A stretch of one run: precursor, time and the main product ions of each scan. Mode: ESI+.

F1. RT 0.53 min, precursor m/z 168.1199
84.9584 19
89.0585 22
95.0474 8
102.9661 6
116.9408 4
116.9592 9
125.9874 15
143.9968 12
144.9581 6
149.0175 7
149.1012 9
151.0971 100
152.0965 10
159.0028 7
162.0533 5

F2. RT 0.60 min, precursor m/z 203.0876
133.9641 7
134.0285 10
162.0275 8
165.8035 11
171.0548 22
176.9699 7
178.9599 6
179.0163 10
179.9906 5
181.0125 6
188.9914 8
192.0627 11
203.0872 100

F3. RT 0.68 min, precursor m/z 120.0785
78.9827 4
105.0687 7
112.0245 5
118.0812 6
120.0787 100

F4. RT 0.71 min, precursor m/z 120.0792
87.8513 11
93.0713 7
100.0259 7
120.0785 100

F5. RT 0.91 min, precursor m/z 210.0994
77.0588 5
86.9400 5
87.0416 29
89.0571 34
103.0375 46
103.0736 5
107.0684 11
121.0522 9
133.0838 23
150.1878 8
163.0937 100
191.0762 14
191.0886 15
192.0872 6
194.9931 6
195.1255 21
196.9257 5
198.9454 6

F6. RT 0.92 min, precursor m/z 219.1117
90.0515 34
97.9674 11
98.0186 21
116.0280 12
124.0729 33
135.9182 10
142.0857 21
148.0602 12
167.0174 10
175.0889 11
176.0724 16
177.0182 11
182.0649 13
184.0958 29
200.0848 10
202.0524 18
202.1074 22
217.1038 100

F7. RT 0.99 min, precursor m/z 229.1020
91.0532 57
108.0740 35
117.9332 59
131.9406 100
139.0041 41
142.9650 45
163.9323 100
173.0863 86
187.9586 47
194.9113 43
217.1227 63
229.1004 84

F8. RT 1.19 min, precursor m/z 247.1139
113.0193 10
175.1248 12
181.9737 12
187.0216 8
202.0466 8
215.0874 42
241.0258 8
247.1151 100

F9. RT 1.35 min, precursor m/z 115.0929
74.9310 37
90.9494 51
96.0764 39
115.0919 100

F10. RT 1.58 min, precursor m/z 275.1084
188.9408 4
200.9900 5
218.0911 4
221.9082 5
231.0837 11
232.0849 5
234.9444 3
250.8647 6
256.9024 4
258.9247 4
259.1234 12
261.1658 5
268.8479 5
275.1107 100

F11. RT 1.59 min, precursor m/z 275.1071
148.9635 4
149.0212 3
190.9315 3
203.0936 6
204.9346 4
215.0178 5
216.9759 5
232.8892 6
232.9217 5
234.9547 3
251.9869 3
259.1152 10
273.1008 5
275.1078 100

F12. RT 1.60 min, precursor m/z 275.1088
154.9450 5
155.9723 5
157.0084 4
166.9742 7
178.9218 5
185.0749 6
222.9398 5
275.1069 100

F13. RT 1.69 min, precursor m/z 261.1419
84.0410 43
84.9572 22
86.0926 47
95.0856 16
125.0838 17
130.0213 19
132.1005 100
160.9160 16
161.0677 17
177.0005 23
198.1110 22
236.9844 18
237.0112 34
238.9439 20
239.0242 43
239.8478 20
242.9987 20
259.1207 20

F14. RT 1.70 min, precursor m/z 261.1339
84.0232 42
84.0408 31
86.0950 96
132.1023 100
142.0441 19
145.0340 21
170.9386 19
171.0352 20
194.9410 28
198.1068 19
215.1330 17
219.0939 18
224.9412 24
243.0260 19
244.1163 21
259.1042 15

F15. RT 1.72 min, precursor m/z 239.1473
89.0576 100
133.0855 83
134.0899 19
151.0922 19
177.1151 7
186.9001 8
203.9560 9
213.9157 7
214.1124 6
218.9932 9
221.1195 12
229.1081 11
233.0014 5
234.0610 7
239.1457 74

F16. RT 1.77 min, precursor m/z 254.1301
87.0425 19
89.0584 59
91.0616 7
103.0379 80
104.0392 5
119.0668 24
121.0831 32
127.0744 5
131.0693 28
133.0830 77
134.0878 6
147.0642 10
151.0934 26
177.1137 18
207.1204 39
209.1052 7
235.1139 24
239.1459 100

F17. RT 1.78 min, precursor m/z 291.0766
133.0186 11
155.0373 8
159.0293 8
166.0049 9
183.9794 10
195.0506 11
207.0506 9
218.0196 9
231.0759 9
248.0355 10
249.0443 8
265.0881 8
267.0526 11
281.9920 9
283.0624 10
285.7923 11
289.0840 100
291.0767 50

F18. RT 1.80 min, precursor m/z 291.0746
100.9899 11
118.0840 9
133.0125 10
133.0540 10
151.0277 10
153.9470 13
178.0463 12
189.0410 10
191.1749 11
195.0492 8
218.1121 12
228.2044 9
229.2048 9
231.0754 15
248.9471 9
267.8955 11
270.0173 12
289.0869 100

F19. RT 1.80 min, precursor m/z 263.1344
86.0999 3
163.0284 3
261.1281 100
263.1370 26

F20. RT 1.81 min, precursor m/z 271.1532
87.0424 16
89.0581 28
103.0369 29
104.0398 4
121.0827 10
131.0663 7
132.0692 5
133.0825 16
147.0434 4
147.0601 6
151.0963 7
207.1230 31
235.1160 27
236.1328 3
238.0261 4
253.1262 100
254.1285 11
255.1389 4

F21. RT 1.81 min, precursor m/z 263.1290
261.1283 100

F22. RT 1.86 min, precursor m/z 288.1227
144.9908 68
162.9135 49
209.0581 62
221.0735 73
231.0870 59
239.0278 73
239.1530 46
243.1312 95
244.0876 100
245.1005 97
248.0204 89
269.9450 51
286.1958 51

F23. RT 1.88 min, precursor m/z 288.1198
135.0458 9
136.9187 8
178.9744 11
186.0878 6
186.9105 11
221.0083 9
227.2018 8
244.0929 9
262.9651 11
271.1143 8
288.1237 100

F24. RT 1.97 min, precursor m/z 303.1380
123.0116 9
167.9811 6
192.8566 5
214.0851 9
220.8616 5
224.0630 8
224.8345 4
227.0179 6
227.9040 7
255.1670 4
261.9398 8
262.9968 7
297.0107 5
301.2129 4
303.1397 100

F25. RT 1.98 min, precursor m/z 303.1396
89.0589 7
113.0551 7
131.0745 12
135.0532 6
146.0249 7
191.0987 6
221.8828 6
226.1136 7
227.0201 6
230.9256 8
236.9938 6
238.8674 8
256.8796 8
273.0641 6
278.1315 10
301.1399 7
301.1801 11
303.1425 100

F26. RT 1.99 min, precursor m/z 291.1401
102.9674 8
147.0206 7
169.0577 8
259.1165 68
260.1161 26
273.0978 6
284.9075 6
289.1289 7
289.1601 13
291.1389 100

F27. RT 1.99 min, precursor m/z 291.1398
81.0684 8
91.9756 8
121.0105 7
135.0389 7
162.8705 7
165.0708 8
191.0805 6
210.0934 7
224.1179 8
253.0791 6
258.9987 5
259.1133 60
260.1214 10
267.0653 9
273.2121 9
283.0488 6
288.1262 5
291.1402 100

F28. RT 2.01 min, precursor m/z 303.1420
95.0516 10
98.9772 7
100.9875 6
103.0373 9
137.1245 8
145.0829 8
180.0388 10
199.0766 8
204.8623 8
230.0735 7
245.0680 6
260.1163 8
273.0897 6
293.9982 15
295.0207 7
298.9555 7
300.9138 6
303.1389 100

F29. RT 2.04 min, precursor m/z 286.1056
83.9750 8
133.0826 7
135.1153 10
150.0560 7
193.0191 7
199.0304 10
208.0710 7
219.2198 10
228.1049 7
238.0826 8
240.9098 13
244.0932 6
258.0821 7
263.9012 7
268.1216 9
274.8953 11
284.1691 11
286.1065 100

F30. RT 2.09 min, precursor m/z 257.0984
113.0588 6
143.0522 5
154.9064 7
217.0800 6
220.1149 11
220.8904 4
221.1876 5
226.0807 6
230.2390 4
235.0499 4
257.0974 100

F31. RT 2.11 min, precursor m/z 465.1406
178.0852 9
214.1101 8
231.0425 6
243.1178 12
245.1256 8
257.0635 11
290.9427 9
291.0750 7
301.1539 8
326.0311 10
331.0485 9
348.9813 6
374.1710 8
408.6823 7
410.0646 11
420.0430 7
451.2096 10
465.1360 100

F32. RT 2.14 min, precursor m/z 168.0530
82.0175 5
84.9569 22
115.0065 5
124.0255 6
125.9836 9
126.0438 12
133.0869 3
139.0513 4
142.8684 5
144.9576 4
145.0016 3
148.0553 5
151.0918 5
155.0457 5
155.1018 3
163.0299 8
168.0540 100

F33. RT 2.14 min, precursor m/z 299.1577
89.0573 32
103.0370 5
133.0833 30
177.1095 15
283.1732 100
284.1794 7

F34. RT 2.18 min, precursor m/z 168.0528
84.9577 10
100.0225 2
102.9667 2
113.0353 2
114.9690 2
117.0337 2
126.0427 10
127.0450 2
135.0477 9
137.0353 2
139.0506 13
143.9961 4
145.0114 2
146.0414 4
148.0553 21
151.0953 3
155.0453 7
168.0529 100

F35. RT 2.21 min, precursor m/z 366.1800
89.0581 4
113.0673 4
193.0652 3
207.0555 4
229.0818 3
239.0200 4
252.0802 3
259.9768 4
277.0983 4
278.0942 3
302.9989 3
305.0268 4
321.1203 10
347.1682 100
348.1757 14
349.1693 6
363.2920 6
366.1827 36

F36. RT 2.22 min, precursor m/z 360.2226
87.0415 100
89.0577 11
131.0674 20
175.0933 8
177.1154 10
201.1094 9
207.0686 6
219.1211 46
221.1345 8
245.1444 7
271.0380 6
292.2500 6
307.1710 53
309.1778 9
325.1834 14
329.0281 6
338.9316 6
360.2182 14

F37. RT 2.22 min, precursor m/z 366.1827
79.0525 4
149.0057 4
181.0619 3
187.0272 4
195.1064 5
273.0303 4
288.0614 4
311.0419 5
320.1550 3
321.1263 3
321.6997 3
339.9908 3
346.8588 5
347.1679 100
348.1750 11
349.0808 4
364.3034 4
366.1813 27

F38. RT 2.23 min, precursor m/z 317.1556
87.0411 18
124.1074 12
130.0616 16
135.1113 17
150.1891 10
175.0894 13
181.0730 14
212.9412 14
223.0785 23
227.0188 18
253.0953 18
259.1143 100
261.1250 11
272.0937 18
291.0634 12
291.9001 14
315.1564 25
317.1584 90

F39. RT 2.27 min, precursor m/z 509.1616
169.0252 4
191.1485 5
199.0591 4
217.0828 5
237.0782 4
267.0276 4
285.0613 4
290.0070 4
318.8097 4
324.1427 5
382.9608 5
383.8612 4
440.7446 4
440.8230 4
443.9470 4
444.6769 4
507.2247 5
509.1644 100

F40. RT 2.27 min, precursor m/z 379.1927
89.0588 8
95.0840 8
138.9911 7
151.9984 9
172.9658 8
243.0987 11
262.9990 8
270.9835 9
313.0808 7
313.1384 9
313.2043 9
337.1844 9
354.9771 9
359.1676 8
361.1458 12
364.0763 8
377.1401 32
379.1963 100

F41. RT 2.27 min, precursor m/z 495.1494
142.9395 14
171.0957 7
184.9469 7
204.0071 8
217.0562 8
239.0473 7
239.0822 6
267.0215 10
273.9625 5
287.0136 5
375.1974 8
379.9438 8
396.2096 5
415.0766 6
465.4984 7
475.1763 7
493.1251 7
495.1486 100

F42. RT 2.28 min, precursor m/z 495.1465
95.0817 6
117.0685 6
139.0736 5
180.0159 7
227.1290 6
243.1169 7
269.0369 7
273.1640 9
301.0377 7
348.9928 8
375.1988 15
394.0096 8
421.0742 6
437.0974 7
472.2040 5
477.2647 6
493.1858 5
495.1446 100

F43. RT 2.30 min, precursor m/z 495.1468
104.0395 5
177.0187 5
212.9758 4
215.9853 5
252.2400 5
283.2571 5
304.1503 5
333.1379 6
339.1585 4
375.1944 7
426.0834 5
433.0460 6
451.0731 5
457.4827 5
464.5593 5
474.0576 5
493.1638 5
495.1500 100

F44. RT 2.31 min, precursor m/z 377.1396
181.0044 10
211.0324 10
218.1082 9
246.9888 10
272.9611 8
275.1035 9
297.1214 8
309.1296 8
315.1968 9
316.9021 9
319.1369 8
322.1243 8
329.0160 9
333.1041 10
338.8571 9
362.1371 8
368.1409 9
377.1371 100

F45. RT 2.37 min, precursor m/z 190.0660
76.9533 2
84.9582 2
95.0833 3
100.9944 4
117.0359 2
126.0400 8
130.0465 3
135.0408 3
139.0506 16
148.0561 3
151.0082 3
152.9436 1
161.0627 32
163.0220 2
170.9609 2
171.0324 2
181.0347 2
190.0657 100

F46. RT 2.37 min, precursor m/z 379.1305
277.0941 4
319.1362 25
320.1379 4
377.1403 100

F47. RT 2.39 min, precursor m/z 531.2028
126.0558 11
133.0818 11
138.9831 10
146.9795 12
175.0951 20
218.0240 10
233.0684 13
393.0890 11
432.2809 17
437.1584 10
437.2352 100
439.2487 10
467.2479 12
489.0568 14
508.5942 10
516.5445 11
523.9510 11
531.2101 48

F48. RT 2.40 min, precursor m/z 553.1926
97.0627 5
224.9504 5
226.0987 7
255.0147 5
281.0516 7
311.9252 5
357.4065 4
371.1751 6
391.1273 5
438.2437 6
438.4297 4
439.2542 7
449.1263 6
450.5232 5
467.2622 6
550.2072 6
551.1880 5
553.1920 100

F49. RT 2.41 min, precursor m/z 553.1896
95.0353 6
95.0479 6
149.0168 6
195.0342 5
213.0767 5
221.1373 5
233.1213 6
239.0865 8
240.0882 5
249.0692 5
250.9653 6
371.2295 6
423.6610 6
424.0224 6
437.2495 6
469.1834 6
530.5558 7
553.1891 100

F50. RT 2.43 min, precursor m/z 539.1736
188.1503 4
195.0581 4
239.0906 7
332.1458 5
352.0138 4
413.4001 6
419.2308 9
420.2195 7
437.2408 13
438.2491 5
439.2562 6
444.0659 4
475.5468 4
519.1623 5
524.2896 5
537.1154 4
537.2056 5
539.1744 100

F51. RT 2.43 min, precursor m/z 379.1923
96.0518 8
142.0937 8
145.0193 12
207.0523 9
261.1273 8
267.0729 8
270.1266 8
281.8530 8
290.8643 8
314.0244 8
319.1382 39
320.1394 21
325.1328 8
347.1639 19
377.1049 11
377.1394 100
377.2358 9
379.1920 84

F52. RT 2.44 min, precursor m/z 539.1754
239.1464 6
275.0799 6
287.1412 9
331.1336 6
336.0589 7
391.1109 9
418.8471 6
419.2246 9
459.9354 6
471.0721 6
502.1085 6
502.6047 8
509.0468 6
522.2512 6
523.2614 7
528.0805 12
537.2159 12
539.1691 100

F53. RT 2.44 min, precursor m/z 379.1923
82.0616 9
195.0084 9
198.0459 20
203.0725 7
222.1445 7
241.1901 7
269.9659 6
282.8456 7
310.7917 7
315.0666 9
319.1354 13
333.0516 6
333.0903 9
347.1690 15
370.2148 6
371.7132 9
377.1462 41
379.1934 100

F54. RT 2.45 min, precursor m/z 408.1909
109.1034 5
140.9143 6
173.0204 5
221.0957 6
228.2714 7
244.9204 5
263.0685 9
349.9234 5
351.0023 9
363.1611 18
385.0825 6
385.9233 5
387.4624 7
390.1397 5
391.1977 17
400.1665 6
405.8763 10
408.1929 100

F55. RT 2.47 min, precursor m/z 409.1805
319.1356 4
407.1871 100
409.1826 78

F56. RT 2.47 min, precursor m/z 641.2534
89.0586 16
133.0836 25
156.0097 15
177.1103 9
271.0304 12
327.1946 3
371.2268 100
372.2273 16
373.2373 5

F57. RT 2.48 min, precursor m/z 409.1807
349.1823 10
407.1882 100
409.1823 23

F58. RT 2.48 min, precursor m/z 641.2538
89.0577 16
133.0836 25
156.0093 12
177.1101 14
271.0294 14
272.0340 3
371.2267 100
372.2288 23

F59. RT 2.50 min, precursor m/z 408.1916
349.1824 60
350.1863 10
408.1921 100

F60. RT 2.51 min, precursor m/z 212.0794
85.0268 3
126.0401 6
133.0141 3
139.0488 8
144.0029 2
145.0201 2
148.0527 7
149.0585 2
155.0550 2
160.9889 3
161.0611 14
163.0202 3
176.9871 2
183.0777 13
190.0644 5
195.0539 3
207.0539 2
212.0794 100

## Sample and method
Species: Homo sapiens
Mass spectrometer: maXis impact HD
Study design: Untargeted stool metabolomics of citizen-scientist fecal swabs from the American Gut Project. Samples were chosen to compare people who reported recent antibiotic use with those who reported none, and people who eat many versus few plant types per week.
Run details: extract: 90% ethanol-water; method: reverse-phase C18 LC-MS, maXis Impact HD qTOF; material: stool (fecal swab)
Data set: American Gut Phase 1 - Metabolomics
